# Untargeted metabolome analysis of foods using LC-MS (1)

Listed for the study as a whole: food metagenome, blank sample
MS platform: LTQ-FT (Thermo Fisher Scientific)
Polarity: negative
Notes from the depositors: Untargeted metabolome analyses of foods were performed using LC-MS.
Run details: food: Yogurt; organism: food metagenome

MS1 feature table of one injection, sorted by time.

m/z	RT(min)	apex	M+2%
785.077	11.22	2.9e4	-
704.722	11.22	2.8e4	-
460.358	11.22	2.7e4	-
669.126	11.22	2.7e4	-
519.589	11.22	2.5e4	-
584.764	11.22	2.4e4	-
502.209	11.22	2.2e4	-
611.609	11.22	2.1e4	-
668.724	11.22	2.0e4	-
674.690	11.22	2.0e4	-
264.892	11.22	1.9e4	-
768.137	11.22	1.6e4	-
769.102	11.22	1.5e4	-
481.996	11.22	1.5e4	-
685.099	11.26	4.1e4	-
394.578	11.26	3.1e4	-
432.815	11.26	3.1e4	-
701.115	11.26	2.9e4	-
460.339	11.26	2.8e4	-
517.348	11.26	2.7e4	-
518.965	11.26	2.6e4	-
875.004	11.26	2.5e4	-
516.776	11.26	2.1e4	-
837.221	11.26	2.0e4	-
840.152	11.26	1.9e4	-
745.547	11.26	1.9e4	-
723.054	11.26	1.9e4	-
518.591	11.26	1.8e4	-
600.738	11.26	1.8e4	-
422.797	11.26	1.5e4	-
1343.901	11.29	3.3e4	-
1348.939	11.29	3.1e4	-
617.154	11.29	2.8e4	-
482.103	11.29	2.7e4	-
519.714	11.29	2.5e4	-
480.708	11.29	2.1e4	-
957.136	11.29	1.8e4	-
559.020	11.29	1.7e4	-
394.593	11.32	3.5e4	-
560.762	11.32	3.4e4	-
841.134	11.32	3.4e4	-
520.340	11.32	3.0e4	-
480.494	11.32	2.9e4	-
751.777	11.32	2.9e4	-
750.993	11.32	2.0e4	-
516.729	11.32	2.0e4	-
1109.510	11.32	1.9e4	-
563.542	11.32	1.7e4	-
963.543	11.32	1.7e4	-
518.217	11.32	1.5e4	-
844.092	11.32	1.4e4	-
424.940	11.35	4.1e4	-
537.063	11.35	4.0e4	-
179.056	11.35	3.9e4	-
394.589	11.35	3.8e4	-
502.200	11.35	3.2e4	-
460.353	11.35	3.0e4	-
161.046	11.35	2.5e4	-
448.542	11.35	1.9e4	-
747.871	11.35	1.8e4	-
448.262	11.35	1.6e4	-
179.056	11.38	3.1e4	-
516.235	11.38	1.9e4	-
263.077	11.38	1.4e4	-
221.067	11.38	1.2e4	-
719.262	11.38	1.1e4	-
552.439	11.41	3.9e4	-
551.148	11.41	3.2e4	-
379.072	11.41	2.1e4	-
533.137	11.41	1.6e4	-
520.090	11.41	1.5e4	-
449.944	11.41	1.5e4	-
451.072	11.41	1.5e4	-
450.225	11.41	1.2e4	-
1065.324	11.41	1.1e4	-
377.118	11.41	1.1e4	-
377.040	11.41	8.4e3	-
789.185	11.44	3.8e4	-
719.163	11.44	3.7e4	-
377.109	11.44	1.6e4	-
1233.386	11.44	1.5e4	-
719.153	11.44	1.5e4	-
377.112	11.44	1.3e4	-
377.116	11.44	1.1e4	-
377.035	11.44	8.0e3	-
377.128	11.44	7.0e3	-
379.110	11.44	6.9e3	-
377.102	11.48	2.2e4	-
719.240	11.48	1.9e4	50
564.722	11.48	1.9e4	-
377.066	11.48	1.7e4	-
653.286	11.48	1.5e4	-
719.280	11.48	1.2e4	-
467.972	11.48	1.1e4	-
377.058	11.48	1.1e4	-
563.249	11.48	8.3e3	-
719.109	11.48	8.1e3	-
449.382	11.51	1.2e4	-
719.293	11.51	9.8e3	-
719.314	11.51	9.7e3	-
958.408	11.51	9.5e3	-
719.098	11.51	8.7e3	-
721.171	11.54	3.9e4	-
394.613	11.54	3.3e4	-
1405.443	11.54	3.3e4	-
424.966	11.54	2.9e4	-
377.070	11.54	2.7e4	-
502.233	11.54	2.3e4	-
378.407	11.54	1.8e4	-
377.065	11.54	1.5e4	-
377.111	11.54	1.5e4	-
375.772	11.54	1.3e4	-
377.060	11.54	1.3e4	-
377.062	11.54	1.2e4	-
377.114	11.54	1.1e4	-
719.299	11.54	9.0e3	-
377.054	11.54	8.9e3	-
719.306	11.54	7.6e3	-
719.331	11.54	7.6e3	-
719.357	11.54	7.4e3	-
722.216	11.58	4.0e4	-
378.084	11.58	3.7e4	-
613.857	11.58	3.6e4	-
377.100	11.58	2.5e4	-
377.107	11.58	1.8e4	-
377.105	11.58	1.6e4	-
681.317	11.58	1.4e4	-
377.057	11.58	1.3e4	-
377.051	11.58	8.1e3	-
376.034	11.58	7.9e3	-
377.137	11.58	7.6e3	-
377.046	11.58	7.4e3	-
379.060	11.58	7.3e3	-
719.386	11.58	6.7e3	-
667.301	11.62	2.0e4	-
378.142	11.62	1.3e4	-
377.125	11.62	1.0e4	-
377.140	11.62	6.2e3	-
1360.930	11.65	3.7e4	-
986.336	11.65	3.2e4	-
922.283	11.65	1.9e4	-
377.048	11.65	6.9e3	-
644.218	11.69	3.9e4	-
560.152	11.69	3.5e4	-
424.954	11.69	3.3e4	-
891.293	11.69	2.1e4	-
719.120	11.69	1.1e4	-
808.240	11.69	1.1e4	-
242.080	11.69	1.0e4	-
719.050	11.69	7.8e3	-
1318.426	11.72	3.8e4	-
394.622	11.72	3.4e4	-
1233.412	11.72	2.9e4	44
1190.875	11.72	2.1e4	-
1208.411	11.72	1.2e4	-
325.184	11.72	1.1e4	-
552.466	11.76	3.9e4	-
1381.108	11.76	3.4e4	-
424.976	11.76	3.2e4	-
502.245	11.76	2.4e4	-
466.124	11.76	2.4e4	-
1109.455	11.76	1.7e4	-
1392.431	11.76	1.6e4	-
395.096	11.76	1.4e4	-
720.228	11.76	1.4e4	-
838.232	11.76	1.2e4	-
1137.412	11.76	1.0e4	-
379.077	11.79	3.1e4	-
1465.436	11.79	2.9e4	-
502.214	11.79	2.2e4	-
953.296	11.79	2.1e4	-
976.270	11.79	1.2e4	-
719.268	11.79	1.2e4	-
634.174	11.79	9.1e3	-
394.608	11.82	3.9e4	-
538.191	11.82	3.7e4	-
460.375	11.82	3.2e4	-
600.192	11.82	3.0e4	-
1080.815	11.82	2.9e4	-
502.224	11.82	2.7e4	-
1416.953	11.82	2.4e4	-
483.724	11.82	2.4e4	-
587.160	11.82	2.2e4	-
899.270	11.82	1.6e4	-
368.301	11.82	1.6e4	-
855.241	11.82	1.6e4	-
294.069	11.82	1.5e4	-
1031.825	11.82	1.4e4	-
225.061	11.82	1.2e4	-
565.609	11.82	1.2e4	-
516.852	11.82	9.8e3	-
781.179	11.85	4.1e4	-
964.270	11.85	3.7e4	-
1380.427	11.85	3.7e4	-
1434.441	11.85	3.4e4	-
610.571	11.85	3.4e4	-
518.840	11.85	3.4e4	-
613.695	11.85	3.4e4	-
421.066	11.85	3.3e4	-
903.271	11.85	3.3e4	-
